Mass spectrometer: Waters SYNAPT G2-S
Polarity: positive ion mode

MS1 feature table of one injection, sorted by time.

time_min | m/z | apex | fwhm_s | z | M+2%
5.70 | 232.986 | 3.3e2 | 54 | - | -
5.70 | 273.167 | 2.6e2 | 43 | - | -
5.70 | 140.069 | 1.5e2 | 50 | - | -
5.70 | 171.099 | 1.4e2 | 33 | - | -
5.78 | 163.112 | 2.5e2 | 38 | - | -
5.78 | 113.987 | 1.7e2 | 33 | - | -
5.78 | 135.992 | 1.4e2 | 31 | - | -
5.84 | 199.180 | 3.5e2 | 20 | - | -
5.84 | 143.959 | 3.2e2 | 54 | - | -
5.84 | 121.065 | 2.2e2 | 36 | - | -
5.84 | 117.960 | 2.2e2 | 50 | - | -
5.84 | 149.132 | 2.1e2 | 28 | - | -
5.89 | 114.067 | 3.7e2 | 15 | - | -
5.89 | 194.118 | 3.6e2 | 50 | - | -
5.89 | 245.079 | 3.1e2 | 54 | - | -
5.89 | 217.106 | 2.8e2 | 36 | - | -
5.89 | 173.133 | 2.8e2 | 20 | - | -
5.89 | 209.154 | 2.7e2 | 28 | - | -
5.89 | 223.170 | 1.8e2 | 24 | - | -
5.97 | 279.094 | 2.4e2 | 39 | - | -
6.17 | 143.902 | 3.7e2 | 23 | - | -
6.17 | 104.993 | 3.4e2 | 20 | - | -
6.17 | 159.894 | 2.0e2 | 20 | - | -
6.25 | 175.079 | 3.7e2 | 36 | - | -
6.25 | 193.046 | 3.3e2 | 20 | - | -
6.25 | 125.033 | 3.2e2 | 23 | - | -
6.25 | 100.471 | 3.1e2 | 23 | - | -
6.25 | 301.061 | 3.0e2 | 16 | - | -
6.25 | 236.074 | 2.6e2 | 20 | - | -
6.30 | 217.019 | 3.4e2 | 20 | - | -
6.30 | 109.058 | 3.3e2 | 23 | - | -
6.30 | 194.042 | 3.2e2 | 20 | - | -
6.30 | 124.906 | 3.1e2 | 20 | - | -
6.30 | 179.036 | 3.0e2 | 15 | - | -
6.30 | 129.017 | 2.8e2 | 23 | - | -
6.30 | 177.056 | 2.6e2 | 44 | - | -
6.36 | 183.044 | 3.3e2 | 20 | - | -
6.36 | 141.927 | 3.1e2 | 20 | - | -
6.36 | 189.051 | 3.0e2 | 41 | - | -
6.36 | 203.062 | 2.8e2 | 23 | - | -
6.36 | 157.039 | 2.5e2 | 20 | - | -
6.44 | 219.051 | 3.2e2 | 23 | - | -
6.44 | 144.934 | 3.1e2 | 23 | - | -
6.44 | 249.085 | 2.4e2 | 23 | - | -
6.44 | 103.915 | 2.4e2 | 23 | - | -
6.44 | 249.012 | 2.3e2 | 23 | - | -
6.50 | 173.063 | 3.6e2 | 28 | - | -
6.64 | 114.972 | 3.3e2 | 48 | - | -
6.64 | 259.168 | 2.0e2 | 28 | - | -
6.64 | 203.105 | 1.9e2 | 23 | - | -
6.72 | 177.127 | 3.5e2 | 48 | - | -
6.72 | 131.951 | 3.4e2 | 44 | - | -
6.72 | 195.088 | 3.2e2 | 20 | - | -
6.72 | 130.050 | 3.1e2 | 33 | - | -
6.72 | 203.142 | 2.9e2 | 31 | - | -
6.72 | 221.153 | 2.6e2 | 43 | - | -
6.72 | 263.127 | 1.5e2 | 25 | - | -
6.77 | 105.070 | 3.4e2 | 28 | - | -
6.77 | 209.153 | 3.3e2 | 25 | - | -
6.77 | 311.201 | 3.2e2 | 15 | - | -
6.77 | 287.099 | 3.0e2 | 23 | - | -
6.77 | 175.111 | 2.7e2 | 20 | - | -
6.77 | 128.062 | 2.2e2 | 44 | - | -
6.77 | 124.956 | 2.0e2 | 31 | - | -
6.83 | 144.992 | 3.7e2 | 28 | - | -
6.83 | 221.116 | 3.6e2 | 28 | - | -
6.83 | 179.064 | 3.3e2 | 80 | - | -
6.83 | 159.028 | 2.0e2 | 20 | - | -
6.83 | 215.178 | 1.6e2 | 28 | - | -
6.83 | 213.110 | 1.6e2 | 23 | - | -
6.91 | 201.164 | 3.4e2 | 28 | - | -
6.91 | 158.961 | 2.6e2 | 56 | - | -
6.91 | 223.206 | 1.6e2 | 56 | - | -
7.04 | 173.132 | 3.2e2 | 44 | - | -
7.04 | 233.152 | 3.1e2 | 35 | - | -
7.04 | 114.066 | 3.0e2 | 43 | - | -
7.04 | 232.998 | 2.6e2 | 36 | - | -
7.04 | 279.092 | 2.4e2 | 43 | - | -
7.10 | 140.995 | 3.7e2 | 52 | - | -
7.10 | 163.148 | 2.7e2 | 33 | - | -
7.10 | 249.183 | 2.2e2 | 56 | - | -
7.10 | 142.991 | 1.3e2 | 23 | - | -
7.10 | 101.940 | 1.1e2 | 15 | - | -
7.18 | 122.060 | 3.5e2 | 79 | - | -
7.18 | 143.981 | 1.5e2 | 44 | - | -
7.24 | 145.955 | 2.9e2 | 64 | - | -
7.24 | 185.116 | 2.3e2 | 89 | - | -
7.24 | 383.167 | 2.2e2 | 15 | - | -
7.24 | 125.071 | 1.9e2 | 63 | - | -
7.29 | 105.034 | 3.1e2 | 66 | - | -
7.37 | 209.152 | 1.2e2 | 24 | - | -
7.51 | 165.090 | 1.7e2 | 16 | - | -
7.56 | 136.076 | 2.7e2 | 36 | - | -
7.56 | 100.014 | 2.6e2 | 36 | - | -
7.56 | 101.965 | 2.4e2 | 117 | - | -
7.56 | 116.974 | 1.8e2 | 49 | - | -
7.56 | 214.918 | 1.4e2 | 36 | - | -
7.60 | 184.984 | 1.2e2 | 33 | - | -
7.60 | 149.083 | 7.7e1 | 22 | - | -
7.70 | 110.060 | 2.0e2 | 36 | - | -
7.70 | 265.118 | 1.8e2 | 27 | - | -
7.70 | 236.168 | 1.7e2 | 22 | - | -
7.74 | 201.074 | 3.2e2 | 41 | - | -
7.74 | 194.117 | 3.1e2 | 43 | - | -
7.74 | 143.054 | 1.9e2 | 94 | - | -
7.74 | 112.007 | 1.3e2 | 25 | - | -
7.74 | 129.052 | 1.1e2 | 25 | - | -
7.80 | 114.091 | 2.1e2 | 63 | - | -
7.80 | 293.174 | 1.9e2 | 20 | - | -
7.80 | 279.094 | 1.3e2 | 22 | - | -
7.84 | 140.961 | 2.5e2 | 53 | - | -
7.84 | 184.886 | 2.2e2 | 51 | - | -
7.84 | 135.970 | 1.6e2 | 65 | - | -
7.84 | 138.980 | 1.5e2 | 56 | - | -
7.84 | 110.071 | 1.4e2 | 17 | - | -
7.84 | 169.088 | 1.4e2 | 22 | - | -
7.84 | 351.261 | 1.2e2 | 14 | - | -
7.90 | 141.093 | 1.6e2 | 33 | - | -
7.90 | 125.972 | 1.3e2 | 85 | - | -
7.90 | 243.883 | 1.2e2 | 31 | - | -
7.98 | 226.152 | 3.6e2 | 36 | - | -
7.98 | 124.089 | 3.1e2 | 29 | - | -
7.98 | 134.071 | 2.2e2 | 98 | - | -
7.98 | 122.096 | 1.6e2 | 22 | - | -
7.98 | 245.152 | 1.5e2 | 25 | - | -
8.06 | 221.116 | 2.4e2 | 56 | - | -
8.06 | 119.088 | 1.0e2 | 20 | - | -
8.06 | 133.085 | 9.3e1 | 29 | - | -
8.12 | 126.961 | 2.5e2 | 15 | - | -
8.12 | 193.131 | 2.2e2 | 28 | - | -
8.12 | 142.991 | 1.8e2 | 32 | - | -
8.18 | 175.131 | 3.3e2 | 33 | - | -
8.18 | 103.076 | 3.1e2 | 6 | - | -
8.18 | 101.509 | 2.8e2 | 9 | - | -
8.18 | 279.090 | 2.1e2 | 14 | - | -
8.18 | 123.092 | 1.8e2 | 23 | - | -
8.18 | 282.222 | 7.5e1 | 26 | - | -
8.21 | 171.099 | 2.0e2 | 69 | - | -
8.21 | 112.967 | 2.0e2 | 77 | - | -
8.21 | 282.279 | 1.8e2 | 14 | - | -
8.21 | 245.101 | 1.7e2 | 14 | - | -
8.22 | 100.014 | 1.5e2 | 65 | - | -
8.22 | 164.082 | 1.4e2 | 21 | - | -
8.22 | 367.243 | 1.0e2 | 17 | - | -
8.22 | 466.297 | 9.0e1 | 15 | - | -
8.28 | 249.180 | 2.7e2 | 23 | - | -
8.28 | 125.107 | 2.0e2 | 87 | - | -
8.28 | 273.092 | 1.4e2 | 14 | - | -
8.32 | 259.168 | 3.3e2 | 18 | - | -
8.32 | 102.955 | 2.2e2 | 78 | - | -
8.32 | 245.077 | 1.6e2 | 28 | - | -
8.36 | 133.975 | 2.8e2 | 111 | - | -
8.36 | 279.095 | 1.8e2 | 21 | - | -
8.36 | 237.225 | 1.4e2 | 17 | - | -
8.41 | 165.991 | 2.0e2 | 103 | - | -
8.41 | 110.060 | 1.7e2 | 58 | - | -
8.41 | 277.178 | 1.7e2 | 18 | - | -
8.41 | 239.089 | 1.6e2 | 40 | - | -
8.41 | 213.109 | 1.5e2 | 13 | - | -
8.47 | 101.011 | 1.7e2 | 61 | - | -
8.52 | 240.231 | 1.8e2 | 40 | - | -
8.52 | 213.145 | 1.6e2 | 45 | - | -
8.52 | 203.107 | 1.5e2 | 97 | - | -
8.53 | 263.197 | 2.1e2 | 28 | - | -
8.53 | 138.980 | 2.1e2 | 37 | - | -
8.53 | 235.130 | 1.6e2 | 34 | - | -
8.53 | 141.092 | 1.3e2 | 27 | - | -
8.53 | 145.105 | 1.1e2 | 16 | - | -
8.60 | 137.964 | 9.9e1 | 21 | - | -
8.60 | 133.100 | 7.7e1 | 28 | - | -
8.65 | 335.217 | 3.5e2 | 17 | - | -
8.65 | 140.996 | 2.6e2 | 20 | - | -
8.65 | 351.193 | 2.0e2 | 9 | - | -
8.65 | 226.951 | 1.6e2 | 28 | - | -
8.67 | 114.067 | 1.4e2 | 18 | - | -
8.75 | 157.083 | 3.1e2 | 54 | - | -
8.75 | 103.075 | 1.3e2 | 45 | - | -
8.79 | 230.141 | 1.7e2 | 24 | - | -
8.79 | 213.112 | 1.2e2 | 16 | - | -
8.87 | 114.092 | 2.4e2 | 21 | - | -
8.87 | 134.060 | 2.4e2 | 33 | - | -
8.87 | 143.981 | 1.4e2 | 47 | - | -
8.87 | 128.108 | 1.4e2 | 32 | - | -
8.87 | 329.229 | 1.3e2 | 43 | - | -
8.91 | 135.078 | 8.5e1 | 21 | - | -
8.94 | 135.970 | 1.8e2 | 31 | - | -
8.98 | 550.428 | 3.1e2 | 16 | - | -
8.98 | 110.009 | 2.8e2 | 50 | - | -
8.98 | 149.059 | 1.9e2 | 31 | - | -
8.98 | 245.105 | 1.4e2 | 14 | - | -
8.98 | 136.076 | 1.4e2 | 74 | - | -
8.98 | 327.076 | 1.3e2 | 32 | - | -
9.04 | 291.228 | 2.6e2 | 37 | - | -
9.04 | 245.100 | 2.0e2 | 83 | - | -
9.04 | 235.168 | 2.0e2 | 74 | - | -
9.04 | 223.205 | 1.6e2 | 61 | - | -
9.04 | 175.134 | 1.2e2 | 29 | - | -
9.04 | 327.073 | 9.9e1 | 21 | - | -
9.04 | 144.081 | 9.4e1 | 52 | - | -
9.10 | 101.509 | 1.3e2 | 29 | - | -
